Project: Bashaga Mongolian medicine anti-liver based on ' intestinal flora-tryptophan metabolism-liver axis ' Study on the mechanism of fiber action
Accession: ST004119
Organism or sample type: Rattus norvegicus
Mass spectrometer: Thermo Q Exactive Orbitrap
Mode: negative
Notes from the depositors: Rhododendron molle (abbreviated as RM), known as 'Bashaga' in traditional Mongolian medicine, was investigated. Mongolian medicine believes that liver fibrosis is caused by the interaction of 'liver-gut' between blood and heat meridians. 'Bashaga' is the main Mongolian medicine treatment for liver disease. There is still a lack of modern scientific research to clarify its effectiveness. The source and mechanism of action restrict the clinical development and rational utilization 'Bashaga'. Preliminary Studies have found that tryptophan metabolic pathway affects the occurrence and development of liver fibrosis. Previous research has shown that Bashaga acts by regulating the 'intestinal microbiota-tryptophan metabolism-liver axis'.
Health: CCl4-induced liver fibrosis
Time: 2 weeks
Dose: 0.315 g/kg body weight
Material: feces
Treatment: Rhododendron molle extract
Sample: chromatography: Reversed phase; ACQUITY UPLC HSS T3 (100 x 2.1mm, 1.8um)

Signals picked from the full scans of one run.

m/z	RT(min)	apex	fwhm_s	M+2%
593.469	11.19	3.4e4	26	-
549.364	11.23	5.3e5	13	-
149.993	11.23	4.7e5	43	-
115.915	11.23	1.5e5	26	-
137.023	11.23	1.4e5	47	-
367.264	11.23	1.1e5	6	-
435.905	11.23	5.7e4	22	-
503.893	11.23	5.0e4	11	-
367.158	11.23	4.6e4	11	-
532.926	11.23	3.8e4	17	-
235.843	11.23	3.8e4	15	-
376.853	11.23	3.7e4	24	-
393.843	11.23	3.6e4	32	-
324.813	11.23	3.4e4	19	-
567.462	11.27	5.8e5	6	-
313.238	11.27	4.5e5	9	-
405.173	11.27	2.6e5	6	-
380.317	11.27	2.4e5	17	-
271.228	11.27	1.2e5	6	-
489.358	11.27	9.7e4	9	-
325.275	11.27	8.1e4	6	-
652.440	11.27	6.6e4	9	-
204.924	11.27	4.6e4	30	-
480.242	11.27	4.2e4	13	-
271.979	11.27	4.1e4	39	-
212.910	11.27	3.8e4	24	-
461.831	11.27	3.8e4	19	-
382.866	11.27	3.5e4	24	-
257.856	11.27	3.3e4	21	-
387.934	11.30	6.9e4	56	-
199.911	11.30	4.9e4	41	-
293.176	11.30	3.7e4	17	-
463.343	11.34	2.5e5	11	-
284.841	11.34	2.0e5	30	-
324.254	11.34	1.5e5	6	-
418.341	11.34	1.1e5	11	-
485.325	11.34	7.9e4	9	-
408.791	11.34	7.7e4	26	-
238.835	11.34	6.6e4	15	-
220.846	11.34	5.9e4	15	-
517.262	11.34	5.9e4	11	-
219.872	11.34	4.5e4	17	-
280.975	11.34	4.4e4	28	-
257.846	11.34	3.8e4	26	-
441.933	11.34	3.7e4	11	-
236.949	11.34	3.3e4	26	-
481.299	11.37	1.1e5	28	-
295.923	11.37	6.6e4	28	-
443.316	11.37	5.3e4	11	-
602.240	11.37	4.3e4	9	-
493.768	11.37	4.1e4	11	-
478.307	11.37	3.3e4	19	-
323.813	11.41	1.1e5	28	-
399.856	11.41	1.1e5	17	-
202.905	11.41	1.0e5	60	-
544.835	11.41	3.6e4	11	-
404.925	11.41	3.3e4	9	-
222.840	11.44	3.1e5	32	-
198.864	11.44	1.9e5	30	-
543.336	11.44	1.6e5	13	-
371.861	11.44	1.6e5	43	-
286.883	11.44	1.5e5	30	-
314.878	11.44	1.4e5	28	-
456.839	11.44	1.4e5	41	-
202.856	11.44	1.2e5	28	-
269.212	11.44	8.3e4	7	-
453.295	11.44	7.4e4	13	-
429.337	11.44	6.5e4	13	-
299.931	11.44	6.4e4	45	-
441.358	11.44	5.1e4	11	-
117.018	11.44	4.9e4	17	-
397.813	11.44	4.8e4	26	-
191.107	11.44	4.1e4	26	-
289.902	11.44	4.1e4	39	-
174.001	11.44	3.8e4	26	-
107.024	11.44	3.7e4	7	-
201.858	11.48	4.7e5	30	-
484.833	11.48	1.1e5	17	-
495.278	11.48	1.1e5	19	-
541.816	11.48	8.5e4	24	-
223.840	11.48	7.8e4	32	-
310.841	11.48	7.5e4	30	-
374.879	11.48	7.5e4	45	-
297.965	11.48	7.5e4	30	-
244.848	11.48	5.8e4	30	-
655.458	11.48	4.4e4	9	-
266.985	11.48	4.0e4	45	-
130.040	11.48	4.0e4	24	-
511.309	11.52	5.7e5	15	-
530.309	11.52	5.0e5	8	-
428.317	11.52	3.1e5	15	-
513.319	11.52	2.9e5	17	-
467.315	11.52	1.4e5	11	-
332.932	11.52	7.9e4	21	-
245.002	11.52	6.5e4	58	-
299.259	11.55	4.6e5	11	-
431.189	11.55	4.0e5	6	-
528.242	11.55	3.2e5	8	-
497.294	11.55	2.8e5	13	-
119.946	11.55	2.0e5	99	-
